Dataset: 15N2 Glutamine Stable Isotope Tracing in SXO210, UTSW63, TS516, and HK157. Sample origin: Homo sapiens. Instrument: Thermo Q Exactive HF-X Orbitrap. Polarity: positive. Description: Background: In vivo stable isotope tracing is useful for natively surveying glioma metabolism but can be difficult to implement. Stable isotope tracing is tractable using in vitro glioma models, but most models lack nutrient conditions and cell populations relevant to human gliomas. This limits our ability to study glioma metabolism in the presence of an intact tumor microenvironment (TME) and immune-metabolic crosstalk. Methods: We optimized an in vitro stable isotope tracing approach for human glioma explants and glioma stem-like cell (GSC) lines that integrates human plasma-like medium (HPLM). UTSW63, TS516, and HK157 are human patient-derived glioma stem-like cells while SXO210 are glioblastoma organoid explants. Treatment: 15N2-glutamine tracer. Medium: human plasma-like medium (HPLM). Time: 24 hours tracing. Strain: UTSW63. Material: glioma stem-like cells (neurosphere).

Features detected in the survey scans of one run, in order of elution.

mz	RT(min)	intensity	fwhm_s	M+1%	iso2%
120.966	9.22	2.5e4	23	-	-
242.641	9.24	3.2e5	15	21	-
326.998	9.24	4.6e4	12	-	-
246.921	9.24	3.0e4	26	-	-
603.089	9.24	2.6e4	13	-	-
305.016	9.26	1.3e5	12	-	-
481.095	9.26	3.7e4	8	-	-
370.988	9.26	3.2e4	11	-	-
158.921	9.28	1.7e5	21	-	-
349.006	9.28	1.5e5	12	-	-
342.972	9.28	3.0e4	9	-	-
386.962	9.28	2.7e4	6	-	-
362.854	9.28	2.7e4	19	-	-
427.093	9.30	4.1e5	8	8	-
449.075	9.30	1.4e5	9	-	-
138.029	9.30	1.1e5	11	-	-
428.089	9.30	7.0e4	9	-	-
156.040	9.30	5.2e4	15	-	-
471.057	9.30	4.1e4	9	-	-
450.071	9.30	3.9e4	7	-	-
419.314	9.30	3.4e4	56	-	-
258.880	9.30	3.4e4	15	-	-
193.996	9.30	3.1e4	11	-	-
319.071	9.30	2.9e4	7	-	-
298.051	9.30	2.7e4	9	-	-
487.031	9.30	2.5e4	9	-	-
388.225	9.30	2.4e4	16	-	-
408.944	9.30	2.4e4	9	-	-
149.023	9.32	2.8e5	13	-	-
190.992	9.32	1.1e5	7	-	-
206.966	9.32	8.4e4	7	-	-
465.049	9.32	5.8e4	12	-	-
290.144	9.32	5.0e4	7	-	-
273.035	9.32	4.6e4	7	-	-
313.027	9.32	3.5e4	8	-	-
212.974	9.32	3.1e4	7	-	-
307.050	9.32	2.9e4	22	-	-
118.065	9.32	2.8e4	33	-	-
246.889	9.32	2.5e4	38	-	-
304.160	9.34	7.5e4	12	-	-
228.947	9.34	4.8e4	6	-	-
305.157	9.34	3.2e4	13	-	-
236.017	9.34	2.7e4	20	-	-
122.107	9.36	4.6e4	12	-	-
122.088	9.36	2.4e4	16	-	-
251.991	9.38	3.3e4	15	-	-
276.154	9.38	2.5e4	9	-	-
269.017	9.42	1.1e5	14	-	-
253.044	9.42	8.4e4	14	-	-
275.025	9.42	4.9e4	9	-	-
279.685	9.42	3.8e4	23	-	-
290.999	9.42	3.3e4	11	-	-
77.071	9.42	2.5e4	26	-	-
432.084	9.42	2.5e4	34	-	-
178.992	9.44	1.5e5	8	-	-
84.063	9.44	3.3e4	34	-	-
194.966	9.46	7.9e4	7	-	-
200.974	9.46	5.7e4	8	-	-
216.948	9.46	5.6e4	7	-	-
301.042	9.48	1.5e5	12	9	-
311.133	9.48	2.6e4	74	-	-
285.068	9.50	3.7e5	29	11	-
589.041	9.50	3.0e5	11	23	-
406.004	9.50	2.7e5	11	10	-
442.963	9.50	1.6e5	9	-	-
422.034	9.50	1.5e5	11	-	-
584.086	9.50	1.4e5	9	30	-
648.979	9.50	1.1e5	12	32	14
331.053	9.50	1.0e5	8	-	-
293.096	9.50	8.9e4	11	-	-
664.952	9.50	4.2e4	9	-	-
423.031	9.50	3.9e4	6	-	-
228.195	9.50	3.7e4	11	-	-
714.996	9.50	2.8e4	6	-	-
361.018	9.50	2.5e4	22	-	-
611.023	9.52	2.7e5	9	26	-
626.997	9.52	2.0e5	12	31	-
633.005	9.52	1.0e5	13	-	-
605.015	9.52	9.7e4	12	34	-
261.036	9.52	8.3e4	9	-	-
427.985	9.52	8.2e4	11	-	-
443.960	9.52	4.0e4	11	-	-
730.970	9.52	3.0e4	6	-	-
809.006	9.52	2.6e4	6	-	-
428.983	9.52	2.5e4	13	-	-
136.061	9.54	1.5e5	19	-	-
127.039	9.54	3.9e4	9	-	-
298.992	9.54	2.8e4	20	-	-
124.024	9.54	2.7e4	5	-	-
403.178	9.54	2.5e4	38	-	-
294.876	9.54	2.4e4	27	-	-
104.992	9.55	1.0e5	28	-	-
283.018	9.55	6.2e4	12	-	-
590.043	9.55	5.8e4	6	-	-
98.984	9.55	4.9e4	15	-	-
642.971	9.55	3.3e4	12	-	-
304.999	9.55	3.2e4	9	-	-
448.118	9.57	3.9e4	18	-	-
225.015	9.57	2.5e4	7	-	-
380.867	9.57	2.5e4	15	-	-
320.973	9.57	2.5e4	9	-	-
375.222	9.61	3.5e5	12	-	-
337.040	9.61	3.3e4	7	-	-
124.058	9.61	3.1e4	33	-	-
299.083	9.63	9.9e4	7	-	-
300.081	9.63	6.6e4	8	-	-
82.945	9.63	4.0e4	20	-	-
162.899	9.63	3.8e4	15	-	-
316.055	9.63	3.0e4	6	-	-
85.041	9.63	2.9e4	8	-	-
165.990	9.63	2.4e4	34	-	-
107.966	9.63	2.4e4	12	-	-
278.099	9.65	2.9e5	9	9	-
94.929	9.65	1.2e5	79	-	-
96.921	9.65	1.2e5	83	-	-
304.898	9.65	7.6e4	35	-	-
188.115	9.65	5.5e4	13	-	-
315.057	9.65	4.7e4	9	-	-
321.065	9.65	4.0e4	7	-	-
122.085	9.65	3.9e4	6	-	-
118.088	9.65	2.9e4	28	-	-
146.925	9.65	2.9e4	45	-	-
376.226	9.67	5.9e4	12	-	-
398.849	9.67	4.4e4	30	-	-
338.883	9.69	6.0e4	52	-	-
320.872	9.69	5.8e4	43	-	-
262.863	9.69	2.5e4	23	-	-
112.075	9.69	2.3e4	46	-	-
131.081	9.71	3.5e5	105	-	-
382.875	9.71	4.2e4	13	-	-
98.919	9.71	3.6e4	50	-	-
303.902	9.71	2.7e4	13	-	-
250.891	9.71	2.6e4	20	-	-
90.074	9.75	4.2e4	18	-	-
375.007	9.75	4.2e4	22	-	-
391.909	9.75	2.7e4	27	-	-
136.061	9.77	1.5e5	6	-	-
149.044	9.77	2.7e4	69	-	-
362.061	9.77	2.7e4	11	-	-
139.050	9.77	2.6e4	9	-	-
88.050	9.81	1.2e5	161	-	-
340.079	9.81	9.1e4	7	-	-
224.817	9.81	6.3e4	7	-	-
166.051	9.81	3.0e4	83	-	-
331.069	9.81	2.6e4	9	-	-
281.966	9.81	2.6e4	19	-	-
127.086	9.81	2.4e4	14	-	-
635.138	9.83	2.4e5	11	47	17
136.061	9.83	2.1e5	6	-	-
189.073	9.83	1.2e5	48	-	-
207.017	9.83	1.2e5	214	-	-
651.113	9.83	1.1e5	9	34	-
657.120	9.83	8.6e4	7	55	-
307.082	9.83	6.9e4	9	-	-
158.012	9.83	5.7e4	14	-	-
679.102	9.83	3.6e4	15	-	-
673.094	9.83	3.6e4	12	66	-
134.117	9.83	3.4e4	21	-	-
141.065	9.83	3.2e4	12	-	-
178.035	9.83	3.1e4	19	-	-
313.113	9.83	2.6e4	7	-	-
285.068	9.85	2.7e5	15	-	-
655.937	9.85	5.4e4	14	-	-
605.882	9.85	5.0e4	14	-	-
484.115	9.85	4.5e4	9	-	-
587.976	9.85	3.0e4	13	-	-
179.048	9.85	2.8e4	15	-	-
239.138	9.85	2.6e4	12	-	-
301.042	9.87	1.9e5	12	-	-
744.080	9.87	1.8e5	13	36	-
140.001	9.87	1.3e5	14	-	-
611.974	9.87	8.7e4	12	-	-
546.953	9.87	4.0e4	15	-	-
228.231	9.87	3.9e4	27	-	-
574.933	9.87	3.8e4	20	-	-
595.929	9.87	3.8e4	15	-	-
766.063	9.87	3.6e4	14	-	-
695.076	9.87	3.6e4	8	-	-
122.096	9.87	3.5e4	18	-	-
83.061	9.87	3.5e4	7	-	-
1015.995	9.87	3.0e4	11	-	-
222.087	9.87	2.7e4	12	-	-
563.921	9.87	2.6e4	14	-	-
437.132	9.87	2.5e4	14	-	-
610.977	9.87	2.4e4	8	-	-
545.958	9.89	4.8e5	14	11	8
567.927	9.89	3.7e5	14	23	-
263.086	9.89	3.3e5	9	-	-
165.050	9.89	2.8e5	212	-	-
181.028	9.89	2.8e5	14	-	-
567.939	9.89	2.1e5	14	-	-
309.087	9.89	1.8e5	12	-	-
589.949	9.89	1.1e5	13	-	-
567.968	9.89	9.2e4	13	-	-
589.922	9.89	9.0e4	14	-	-
199.038	9.89	8.9e4	18	-	-
573.947	9.89	7.9e4	15	-	-
103.086	9.89	7.4e4	55	-	-
428.035	9.89	7.3e4	11	-	-
224.819	9.89	7.3e4	15	-	-
